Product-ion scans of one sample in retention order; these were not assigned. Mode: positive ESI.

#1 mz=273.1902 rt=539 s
121.123 0.05, 129.147 0.11, 146.022 0.13, 146.991 0.07, 157.053 0.08
169.022 0.10, 184.147 0.05, 185.015 0.14, 191.959 0.08, 194.084 0.05
197.108 0.19, 199.111 0.16, 201.092 0.06, 211.186 0.09, 213.109 0.35
215.111 0.18, 223.178 0.07, 227.023 0.10, 237.959 0.14, 239.149 0.17
241.970 0.18, 243.044 0.83, 244.018 0.21, 253.048 0.29, 254.181 0.97
255.117 1.00, 256.022 0.12, 258.022 0.74

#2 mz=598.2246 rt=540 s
437.273 0.11, 483.264 0.07, 519.201 0.10, 539.128 0.11, 540.117 0.08
551.955 0.07, 552.984 0.13, 554.111 0.14, 554.985 0.81, 555.967 0.26
557.122 0.12, 561.304 0.14, 561.952 0.07, 562.349 0.06, 563.233 0.13
566.980 0.10, 568.047 0.24, 568.996 1.00, 569.988 0.63, 570.977 0.17
578.225 0.08, 579.314 0.26, 579.964 0.20, 580.328 0.06, 581.205 0.26
581.892 0.07, 582.922 0.07, 583.946 0.09

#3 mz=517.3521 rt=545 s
184.088 0.21, 277.183 0.20, 283.173 0.14, 295.252 0.18, 307.263 0.13
323.236 0.41, 351.180 0.14, 377.201 0.31, 391.124 0.12, 401.301 0.51
403.305 0.16, 417.261 0.17, 418.282 0.16, 419.316 1.00, 420.358 0.36
421.226 0.16, 435.315 0.31, 436.290 0.17, 437.356 0.36, 438.326 0.17
439.265 0.21, 457.277 0.16, 485.385 0.15, 497.298 0.18, 498.220 0.13
499.231 0.95, 500.180 0.44, 501.234 0.16

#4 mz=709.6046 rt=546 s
299.949 0.07, 302.075 0.07, 314.039 0.10, 400.103 0.07, 414.085 0.35
415.116 0.07, 416.102 0.14, 427.111 0.14, 428.053 0.10, 429.104 0.09
441.075 0.59, 442.076 0.12, 443.065 0.19, 455.141 0.18, 457.106 0.08
541.106 0.29, 543.134 0.13, 555.119 0.33, 556.103 0.10, 557.105 0.11
568.130 1.00, 569.113 0.25, 570.083 0.40, 582.103 0.94, 583.076 0.25
584.090 0.32, 682.117 0.09, 707.362 0.11

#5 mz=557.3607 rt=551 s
513.100 0.09, 514.071 0.03, 525.061 0.48, 526.053 0.38, 527.041 0.15
539.047 1.00, 540.053 0.34, 541.015 0.08

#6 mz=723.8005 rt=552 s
314.004 0.05, 316.029 0.06, 414.061 0.14, 415.104 0.06, 416.086 0.06
428.120 0.20, 429.139 0.04, 430.081 0.06, 441.088 0.19, 442.097 0.06
443.122 0.14, 455.133 0.24, 456.060 0.04, 457.084 0.14, 555.121 0.34
556.119 0.12, 557.081 0.15, 569.117 0.10, 570.146 0.04, 571.199 0.09
582.118 1.00, 583.099 0.21, 584.101 0.31, 596.093 0.31, 597.058 0.06
598.056 0.10, 696.233 0.07, 709.155 0.09

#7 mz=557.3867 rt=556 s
513.076 0.06, 514.105 0.03, 525.068 0.45, 526.044 0.40, 527.040 0.15
539.047 1.00, 540.014 0.36, 541.026 0.11

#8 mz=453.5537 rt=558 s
175.170 0.07, 183.125 0.04, 195.115 0.05, 265.272 0.07, 275.238 0.04
279.202 0.04, 283.196 0.05, 293.252 0.05, 303.181 0.04, 311.196 0.07
319.216 0.04, 323.247 0.13, 325.267 0.04, 333.256 0.05, 337.190 0.95
338.212 0.27, 339.225 0.09, 351.246 0.19, 352.207 0.04, 365.245 0.07
379.222 0.05, 399.255 0.11, 409.305 0.07, 417.242 0.19, 418.336 0.07
435.302 1.00, 436.280 0.30, 437.213 0.05

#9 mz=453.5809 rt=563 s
187.157 0.87, 188.158 0.18, 197.130 0.12, 199.103 0.07, 212.112 0.28
213.172 0.12, 225.136 0.14, 226.162 0.22, 227.145 0.21, 239.118 0.06
269.228 0.07, 281.195 0.07, 283.176 0.19, 295.177 0.06, 297.194 0.09
299.177 0.11, 309.207 0.06, 313.218 0.11, 325.228 0.06, 327.181 0.11
337.219 0.11, 343.216 0.08, 355.203 1.00, 356.228 0.27, 417.331 0.26
418.316 0.10, 435.295 0.57, 436.278 0.15

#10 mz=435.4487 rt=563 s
223.159 0.08, 237.138 0.08, 263.184 0.08, 265.121 0.23, 279.242 0.11
293.181 0.08, 305.152 0.08, 307.207 0.23, 311.203 0.09, 313.155 0.14
319.195 0.10, 323.119 0.12, 325.239 0.20, 327.154 0.09, 333.219 0.11
335.239 0.09, 337.202 0.12, 351.192 0.12, 361.241 0.10, 365.239 0.11
366.229 0.08, 379.214 0.15, 380.302 0.08, 399.275 0.35, 400.237 0.08
405.234 0.09, 417.272 1.00, 418.325 0.31

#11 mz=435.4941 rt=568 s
253.165 0.08, 255.271 0.09, 265.102 0.13, 267.153 0.08, 283.171 0.10
285.189 0.06, 291.173 0.08, 293.129 0.10, 307.151 0.07, 311.187 0.24
312.184 0.07, 321.176 0.06, 323.227 0.12, 333.235 0.06, 339.180 0.08
347.170 0.09, 351.207 0.08, 365.242 0.23, 375.285 0.08, 379.276 0.12
391.256 0.07, 392.231 0.06, 393.333 0.14, 399.320 0.09, 407.350 0.06
417.275 1.00, 418.312 0.32, 419.358 0.08

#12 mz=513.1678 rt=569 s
283.189 0.04, 311.167 0.23, 312.147 0.05, 339.236 0.04, 365.277 0.05
366.256 0.03, 379.275 0.04, 405.303 0.03, 415.290 0.03, 417.313 0.15
418.395 0.03, 433.324 0.11, 434.337 0.03, 435.328 0.71, 436.348 0.25
451.138 0.05, 451.352 0.07, 452.257 0.04, 453.347 0.29, 454.298 0.06
469.256 0.04, 477.352 0.04, 493.222 0.08, 494.237 0.04, 494.680 0.07
494.898 0.06, 495.276 1.00, 496.264 0.19

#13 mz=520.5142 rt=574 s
184.063 1.00, 185.101 0.05, 405.352 0.03, 423.332 0.02, 437.119 0.11
502.302 0.80, 503.292 0.22, 504.291 0.03

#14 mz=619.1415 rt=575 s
201.085 0.04, 214.130 0.03, 232.090 0.05, 261.242 0.06, 388.269 0.06
401.200 0.10, 402.155 0.03, 473.235 0.03, 483.230 0.03, 529.146 0.18
530.164 0.06, 531.199 0.02, 583.195 0.05, 584.262 0.03, 601.230 1.00
602.223 0.36, 603.208 0.08

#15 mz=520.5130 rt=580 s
181.178 0.04, 184.051 0.91, 184.994 0.03, 213.147 0.04, 311.150 0.03
325.240 0.04, 363.312 0.03, 393.154 0.09, 395.201 0.09, 401.246 0.05
403.311 0.08, 404.259 0.04, 405.339 0.07, 409.079 0.04, 419.320 0.12
421.310 0.18, 422.281 0.05, 423.279 0.05, 437.139 0.14, 439.343 0.10
440.342 0.03, 463.111 0.04, 475.253 0.03, 491.277 0.04, 501.239 0.19
502.301 1.00, 503.259 0.40, 504.179 0.05

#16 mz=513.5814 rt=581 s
267.188 0.03, 281.190 0.03, 283.191 0.09, 293.148 0.08, 294.162 0.03
311.134 0.29, 312.191 0.05, 323.262 0.04, 339.214 0.04, 361.256 0.03
365.206 0.05, 366.210 0.04, 375.274 0.04, 379.244 0.04, 391.133 0.05
417.276 0.28, 418.243 0.06, 435.337 0.65, 436.325 0.28, 453.315 0.56
454.305 0.16, 455.283 0.04, 477.322 0.08, 478.354 0.04, 494.491 0.06
495.268 1.00, 496.307 0.21, 497.211 0.05

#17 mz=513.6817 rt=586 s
281.200 0.04, 283.198 0.06, 293.244 0.06, 311.190 0.23, 312.200 0.07
329.178 0.06, 351.181 0.04, 361.283 0.04, 365.194 0.06, 366.286 0.04
375.259 0.05, 417.336 0.30, 418.330 0.08, 419.280 0.04, 435.317 0.67
436.305 0.21, 437.253 0.06, 452.321 0.08, 453.308 0.85, 454.348 0.22
455.326 0.11, 459.245 0.05, 477.352 0.06, 483.363 0.05, 494.228 0.05
495.286 1.00, 496.293 0.23, 497.250 0.05

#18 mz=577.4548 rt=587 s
199.108 0.04, 211.122 0.04, 225.118 0.04, 283.237 0.13, 295.197 0.27
296.228 0.05, 299.228 0.06, 323.253 0.07, 367.117 0.06, 377.354 0.04
379.087 0.05, 393.121 0.21, 394.184 0.05, 407.139 0.04, 419.320 0.42
420.359 0.11, 421.178 0.14, 433.186 0.09, 437.282 0.04, 447.188 0.12
448.213 0.04, 461.160 0.04, 499.250 0.11, 517.262 1.00, 518.235 0.27
535.217 0.12, 536.266 0.06, 558.302 0.04

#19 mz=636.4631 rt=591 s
267.176 0.02, 281.263 0.02, 299.201 0.03, 309.212 0.05, 313.213 0.08
323.257 0.21, 324.218 0.04, 337.290 0.04, 403.340 0.13, 404.365 0.07
421.358 1.00, 422.316 0.34, 423.349 0.15, 424.360 0.05, 439.337 0.83
440.306 0.20, 565.247 0.02

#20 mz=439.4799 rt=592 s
173.214 0.03, 189.200 0.03, 267.188 0.13, 268.172 0.02, 269.206 0.05
281.214 0.07, 282.194 0.02, 283.188 0.02, 285.245 0.03, 291.177 0.05
295.215 0.04, 297.232 0.05, 299.173 0.08, 307.267 0.13, 308.158 0.05
309.220 0.10, 310.197 0.04, 313.247 0.07, 319.292 0.04, 323.262 0.03
333.314 0.03, 355.233 0.07, 403.331 0.29, 404.333 0.09, 420.265 0.03
421.341 1.00, 422.325 0.39, 423.340 0.10

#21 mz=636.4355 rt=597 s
299.069 0.03, 313.216 0.07, 314.185 0.03, 323.232 0.23, 324.227 0.05
325.379 0.02, 337.310 0.05, 403.276 0.14, 421.330 0.96, 422.294 0.24
423.381 0.17, 424.350 0.06, 439.343 1.00, 440.320 0.31, 555.165 0.04
556.289 0.02, 601.368 0.04, 616.287 0.02, 617.248 0.07

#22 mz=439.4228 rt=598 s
265.193 0.06, 267.229 0.14, 281.212 0.11, 284.140 0.05, 285.165 0.06
289.221 0.05, 297.233 0.05, 299.148 0.09, 307.194 0.10, 309.188 0.09
311.195 0.06, 313.240 0.13, 323.226 0.06, 325.203 0.06, 341.240 0.06
355.185 0.08, 365.229 0.06, 367.318 0.06, 377.221 0.07, 395.259 0.07
402.293 0.05, 403.342 0.29, 404.334 0.13, 419.296 0.36, 420.340 0.18
421.308 1.00, 422.345 0.32, 423.317 0.08

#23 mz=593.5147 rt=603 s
201.120 0.07, 255.165 0.09, 279.138 0.21, 293.128 0.07, 295.140 0.11
297.172 0.15, 311.205 0.07, 349.273 0.10, 350.250 0.07, 367.183 0.10
391.167 0.06, 393.097 0.60, 394.121 0.10, 395.338 1.00, 396.337 0.28
397.367 0.10, 417.279 0.17, 429.209 0.19, 435.338 0.17, 436.231 0.07
447.166 0.34, 448.146 0.07, 495.322 0.09, 513.359 0.22, 515.248 0.17
516.274 0.15, 533.229 0.21, 534.308 0.08

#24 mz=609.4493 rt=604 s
179.159 0.23, 277.170 0.14, 285.099 0.13, 291.121 0.13, 311.196 0.61
365.263 0.24, 383.250 0.29, 393.385 0.14, 411.116 0.21, 433.313 0.33
434.302 0.21, 437.230 0.17, 445.192 0.47, 447.206 0.22, 451.327 0.24
463.296 0.44, 475.160 0.14, 495.354 0.14, 529.315 0.77, 530.244 0.21
531.133 0.31, 532.222 0.22, 549.216 1.00, 550.236 0.28, 551.107 0.15
571.928 0.13, 590.109 0.15, 591.270 0.76

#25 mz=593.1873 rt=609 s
311.184 0.03, 395.331 1.00, 396.329 0.27, 397.313 0.11, 417.311 0.05
435.346 0.07, 436.265 0.03, 495.306 0.11, 496.349 0.05, 533.222 0.12
534.224 0.04

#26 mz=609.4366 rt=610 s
255.194 0.09, 269.121 0.08, 311.212 0.13, 337.286 0.10, 377.296 0.13
393.324 1.00, 394.347 0.36, 395.308 0.24, 411.336 0.12, 433.267 0.17
435.352 0.10, 445.255 0.08, 495.298 0.27, 511.323 0.24, 512.173 0.11
529.313 0.18, 530.274 0.15, 531.204 0.20, 532.218 0.11, 549.181 0.79
550.157 0.19, 557.138 0.12, 577.191 0.30, 578.206 0.22, 590.273 0.62
591.180 0.47, 592.233 0.14, 592.970 0.12

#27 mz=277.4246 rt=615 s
107.114 0.19, 109.134 0.17, 119.154 0.34, 123.136 0.17, 131.160 0.21
133.042 0.29, 135.153 0.71, 145.122 0.17, 147.102 0.34, 149.115 0.61
151.127 0.29, 161.106 0.94, 163.137 0.36, 165.135 0.70, 171.154 0.76
173.120 0.35, 175.130 0.37, 179.189 0.50, 185.151 0.35, 189.169 0.26
193.135 0.25, 207.096 0.47, 217.199 0.35, 221.111 0.22, 231.188 0.91
235.105 0.21, 241.187 0.86, 259.189 1.00

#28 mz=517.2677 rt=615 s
159.130 0.03, 225.186 0.02, 237.168 0.02, 239.245 0.05, 273.121 0.03
277.197 0.03, 279.189 0.02, 321.205 0.04, 323.238 0.09, 324.233 0.02
325.191 0.05, 331.275 0.02, 365.145 0.02, 377.141 0.03, 401.322 0.11
402.346 0.03, 403.208 0.02, 417.355 0.07, 419.311 1.00, 420.296 0.27
437.306 0.13, 438.403 0.05, 489.217 0.02, 497.268 0.02, 499.222 0.08
500.302 0.03

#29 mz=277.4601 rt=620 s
133.085 0.28, 135.105 0.42, 147.024 0.27, 149.103 1.00, 151.146 0.34
153.056 0.16, 161.107 0.42, 163.195 0.35, 165.083 0.40, 167.131 0.13
171.078 0.19, 173.136 0.19, 175.173 0.48, 176.147 0.15, 177.048 0.26
179.165 0.19, 185.078 0.14, 189.125 0.13, 193.126 0.16, 204.985 0.14
207.116 0.29, 213.145 0.18, 219.975 0.36, 221.114 0.28, 231.105 0.19
235.173 0.14, 241.121 0.59, 259.260 0.44

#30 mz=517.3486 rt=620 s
239.148 0.03, 241.166 0.03, 251.174 0.02, 323.234 0.03, 325.257 0.05
349.168 0.03, 365.137 0.03, 391.349 0.02, 393.138 0.02, 401.339 0.08
402.298 0.03, 417.296 0.05, 418.889 0.02, 419.297 1.00, 420.331 0.31
435.295 0.03, 437.299 0.11, 438.244 0.02, 439.306 0.02, 447.160 0.02
455.336 0.07, 456.320 0.05, 457.340 0.03, 498.177 0.03, 499.260 0.05

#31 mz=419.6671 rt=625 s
223.154 0.19, 239.156 0.20, 249.143 0.20, 263.232 0.12, 265.202 0.64
267.181 0.16, 269.208 0.13, 275.172 0.15, 279.244 0.13, 293.170 0.17
295.195 0.42, 296.231 0.16, 305.221 0.68, 307.240 0.25, 309.229 0.32
311.207 0.12, 321.169 0.22, 323.212 0.96, 324.245 0.25, 335.236 0.34
349.250 0.42, 363.246 1.00, 364.191 0.22, 377.265 0.14, 401.325 0.97
402.295 0.35, 403.214 0.33, 404.287 0.12

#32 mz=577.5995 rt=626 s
267.201 0.03, 283.181 0.03, 295.170 0.08, 299.114 0.03, 323.253 0.03
363.254 0.05, 377.296 0.06, 393.130 0.35, 394.097 0.03, 401.301 0.04
407.183 0.06, 419.357 0.34, 420.341 0.09, 421.180 0.19, 422.257 0.07
433.214 0.08, 437.328 0.08, 447.188 0.19, 448.183 0.05, 461.265 0.04
462.182 0.03, 479.297 0.04, 517.274 1.00, 518.226 0.26, 519.215 0.04
535.247 0.21, 536.218 0.06, 559.269 0.03

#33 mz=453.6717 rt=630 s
163.149 0.05, 181.145 0.04, 183.165 0.04, 223.177 0.04, 235.129 0.07
237.175 0.09, 255.168 0.09, 265.088 0.04, 273.152 0.05, 291.147 0.05
293.203 0.04, 295.157 0.05, 309.299 0.04, 313.205 0.06, 323.213 0.04
325.245 0.09, 365.236 0.05, 373.235 0.04, 389.302 0.04, 391.268 0.06
399.331 0.09, 407.286 0.07, 417.310 0.62, 418.329 0.19, 434.275 0.06
435.283 1.00, 436.318 0.37, 437.269 0.11

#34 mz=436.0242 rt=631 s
237.172 0.13, 241.174 0.06, 253.109 0.06, 255.133 0.10, 265.173 0.17
267.181 0.08, 275.149 0.06, 283.242 0.07, 291.155 0.21, 292.220 0.07
293.167 0.10, 309.202 0.07, 331.292 0.06, 333.249 0.08, 335.210 0.07
347.222 0.18, 349.274 0.12, 351.233 0.07, 375.219 0.07, 379.210 0.05
391.308 0.09, 393.287 0.07, 399.262 0.07, 405.346 0.06, 407.355 0.08
417.295 1.00, 418.320 0.36, 419.252 0.18

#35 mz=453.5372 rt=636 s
197.214 0.07, 237.144 0.07, 275.208 0.06, 277.179 0.07, 281.112 0.06
295.178 0.11, 301.182 0.06, 311.219 0.05, 313.246 0.10, 321.179 0.08
325.199 0.09, 353.304 0.06, 367.223 0.06, 389.245 0.06, 393.354 0.08
399.311 0.08, 405.352 0.06, 407.278 0.07, 415.192 0.06, 416.291 0.18
417.306 0.44, 418.276 0.16, 419.379 0.06, 433.312 0.08, 434.291 0.27
435.281 1.00, 436.318 0.34, 437.312 0.23

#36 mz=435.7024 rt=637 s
265.139 0.21, 267.165 0.11, 281.131 0.20, 283.225 0.21, 285.153 0.10
291.098 0.18, 293.147 0.11, 295.198 0.14, 305.222 0.22, 307.205 0.11
309.238 0.14, 311.162 0.15, 321.226 0.13, 323.243 0.17, 325.250 0.20
333.199 0.14, 337.240 0.25, 349.287 0.18, 351.238 0.12, 361.286 0.11
391.328 0.11, 393.238 0.16, 399.293 0.22, 400.328 0.14, 407.296 0.12
417.267 1.00, 418.350 0.54, 419.298 0.57

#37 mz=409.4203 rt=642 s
145.168 0.15, 155.127 0.16, 165.138 0.26, 201.169 0.17, 243.155 0.14
259.167 0.19, 263.159 0.16, 265.165 0.70, 267.218 0.16, 281.160 0.18
283.229 0.32, 284.204 0.20, 285.182 0.40, 293.192 0.20, 297.123 0.20
307.224 0.14, 309.171 0.42, 311.174 0.16, 325.183 0.23, 337.248 0.27
351.238 0.30, 371.230 0.40, 372.320 0.17, 373.212 0.16, 389.300 0.86
390.242 0.20, 391.271 1.00, 392.410 0.20

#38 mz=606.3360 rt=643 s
391.278 0.04, 409.336 1.00, 410.341 0.27, 411.369 0.05, 412.399 0.03
507.219 0.02, 509.274 0.03, 587.381 0.05, 589.277 0.10

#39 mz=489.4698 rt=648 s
195.113 0.08, 247.141 0.12, 265.194 0.12, 267.221 0.18, 268.196 0.08
307.280 0.09, 309.266 0.08, 311.084 0.21, 325.039 0.07, 335.200 0.08
339.195 0.16, 351.093 0.43, 363.065 0.24, 365.090 0.30, 373.254 0.37
374.271 0.08, 379.164 0.14, 391.289 0.85, 392.236 0.16, 393.108 0.10
405.137 0.16, 409.300 1.00, 410.295 0.27, 419.184 0.21, 420.155 0.08
421.281 0.08, 433.166 0.79, 434.142 0.15

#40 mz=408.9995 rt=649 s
169.066 0.10, 171.128 0.12, 211.149 0.10, 220.955 0.12, 225.157 0.19
239.160 0.12, 243.110 0.20, 247.194 0.18, 249.111 0.18, 255.085 0.10
265.162 0.41, 267.127 0.17, 281.235 0.18, 283.170 0.32, 285.155 0.20
293.205 0.10, 309.152 0.15, 325.210 1.00, 326.145 0.20, 351.172 0.11
353.251 0.13, 361.279 0.15, 367.303 0.11, 371.235 0.17, 373.201 0.16
389.296 0.59, 390.281 0.14, 391.319 0.68

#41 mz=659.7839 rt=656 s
214.100 0.09, 215.162 0.04, 232.119 0.23, 283.088 0.11, 303.274 0.31
304.240 0.07, 341.250 0.05, 359.330 0.18, 360.282 0.07, 377.227 0.16
400.279 0.05, 410.260 0.04, 411.291 0.03, 428.369 0.15, 429.412 0.07
451.239 0.04, 495.357 0.12, 496.290 0.03, 513.315 0.16, 514.341 0.05
556.406 0.03, 623.277 0.04, 624.285 0.08, 631.374 0.03, 641.385 0.31
642.356 1.00, 643.359 0.26, 644.340 0.07

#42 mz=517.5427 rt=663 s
183.195 0.09, 249.130 0.08, 267.195 0.08, 275.197 0.09, 277.203 0.09
293.162 0.08, 307.261 0.09, 309.262 0.31, 319.206 0.07, 321.268 0.07
327.069 0.07, 339.083 0.13, 345.254 0.07, 363.207 0.08, 367.120 0.11
375.249 0.10, 379.106 0.22, 381.229 0.12, 391.130 0.28, 393.114 0.22
401.344 0.35, 419.295 0.48, 420.301 0.16, 433.112 0.08, 437.333 1.00
438.388 0.37, 447.228 0.10, 461.214 0.21

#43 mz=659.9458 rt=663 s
214.109 0.34, 215.059 0.14, 232.115 0.62, 237.203 0.10, 283.144 0.14
285.271 0.10, 303.280 0.62, 341.236 0.20, 359.342 0.32, 377.272 0.33
400.354 0.10, 402.404 0.27, 428.276 0.31, 430.358 0.19, 453.298 0.13
495.272 0.09, 497.413 0.12, 513.422 0.37, 514.332 0.09, 515.243 0.30
531.297 0.13, 624.207 0.20, 625.250 0.09, 626.401 0.23, 641.343 0.27
642.334 1.00, 643.331 0.46, 644.325 0.50

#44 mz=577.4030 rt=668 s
363.260 0.03, 375.247 0.03, 376.292 0.02, 393.136 0.03, 401.346 0.04
402.311 0.03, 419.336 0.13, 420.285 0.05, 447.292 0.03, 461.215 0.04
517.257 1.00, 518.248 0.28

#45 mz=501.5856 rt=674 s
225.286 0.09, 251.190 0.06, 265.250 0.09, 267.206 0.24, 277.173 0.19
307.254 0.32, 308.211 0.06, 309.247 0.15, 311.133 0.06, 323.054 0.10
347.326 0.10, 351.111 0.09, 363.150 0.19, 364.087 0.07, 375.155 0.28
376.176 0.08, 377.157 0.31, 391.178 0.10, 403.324 1.00, 404.296 0.30
405.163 0.07, 417.164 0.06, 421.347 0.61, 422.299 0.18, 431.194 0.07
445.201 0.27, 446.201 0.06, 485.261 0.07

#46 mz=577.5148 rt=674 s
363.188 0.02, 375.382 0.03, 393.160 0.04, 401.324 0.08, 402.347 0.02
419.333 0.14, 420.324 0.04, 461.158 0.02, 517.246 1.00, 518.236 0.33
535.236 0.02

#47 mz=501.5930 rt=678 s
183.143 0.08, 209.132 0.07, 213.192 0.08, 225.145 0.13, 251.172 0.08
265.214 0.12, 267.187 0.11, 277.185 0.18, 279.150 0.11, 307.238 0.34
308.305 0.08, 309.277 0.20, 323.170 0.13, 347.255 0.09, 351.159 0.10
363.132 0.28, 364.163 0.08, 365.131 0.09, 375.154 0.24, 377.171 0.22
403.318 1.00, 404.316 0.24, 405.237 0.08, 417.186 0.07, 421.322 0.58
422.361 0.15, 445.204 0.35, 446.126 0.09

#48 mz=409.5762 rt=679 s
171.106 0.22, 183.156 0.22, 195.065 0.19, 225.085 0.27, 231.031 0.33
247.111 0.39, 249.246 0.31, 257.221 0.24, 259.139 0.27, 265.170 0.51
267.144 0.39, 271.081 0.38, 272.179 0.19, 281.247 0.18, 283.180 0.93
285.123 0.77, 295.177 0.38, 297.128 0.20, 299.172 0.44, 307.287 0.17
314.165 0.19, 325.205 0.27, 353.237 1.00, 354.253 0.46, 373.239 0.71
391.322 0.64, 392.260 0.27, 393.321 0.21

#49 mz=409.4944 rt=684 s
159.141 0.21, 171.136 0.17, 183.137 0.23, 195.108 0.25, 215.192 0.18
231.126 0.28, 247.112 0.20, 255.169 0.21, 265.254 0.28, 267.191 0.33
269.157 0.22, 271.086 0.47, 281.152 0.24, 282.259 0.17, 283.205 1.00
284.211 0.61, 285.155 0.48, 293.192 0.27, 297.147 0.34, 299.181 0.25
311.108 0.23, 325.227 0.22, 339.253 0.19, 353.283 0.50, 373.267 0.47
374.268 0.24, 391.254 0.95, 392.282 0.21

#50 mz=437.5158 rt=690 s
169.138 0.10, 181.133 0.12, 195.115 0.09, 209.140 0.08, 235.180 0.12
241.179 0.08, 263.148 0.09, 267.200 0.15, 275.179 0.16, 277.237 0.11
281.223 0.17, 293.196 0.18, 295.221 0.09, 299.204 0.14, 307.266 0.20
309.254 0.09, 311.204 0.14, 313.218 0.14, 333.256 0.13, 361.260 0.27
363.257 0.09, 381.245 0.17, 401.316 0.31, 402.308 0.10, 403.319 0.09
419.308 1.00, 420.322 0.33, 421.349 0.11

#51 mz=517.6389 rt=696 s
207.145 0.08, 211.171 0.08, 249.196 0.08, 267.204 0.09, 275.201 0.09
281.214 0.09, 299.172 0.07, 309.237 0.20, 339.122 0.15, 363.190 0.07
367.190 0.10, 375.349 0.18, 379.099 0.21, 381.224 0.08, 391.134 0.14
393.180 0.18, 401.326 0.32, 402.302 0.13, 419.306 0.52, 420.277 0.11
421.324 0.08, 433.197 0.08, 437.346 1.00, 438.300 0.32, 439.301 0.07
447.217 0.15, 461.187 0.22, 499.351 0.07

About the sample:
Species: Fungi
MS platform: amaZon X
Study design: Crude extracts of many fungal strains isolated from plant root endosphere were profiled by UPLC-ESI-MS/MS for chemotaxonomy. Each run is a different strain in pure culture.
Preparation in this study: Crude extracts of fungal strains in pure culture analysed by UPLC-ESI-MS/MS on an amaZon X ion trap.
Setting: root endosphere isolate
Method: UPLC-ESI-MS/MS, amaZon X
Material: crude extract of pure fungal culture
Project: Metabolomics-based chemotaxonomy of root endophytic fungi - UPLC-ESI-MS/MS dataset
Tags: Endophytes, Fungi
Accession: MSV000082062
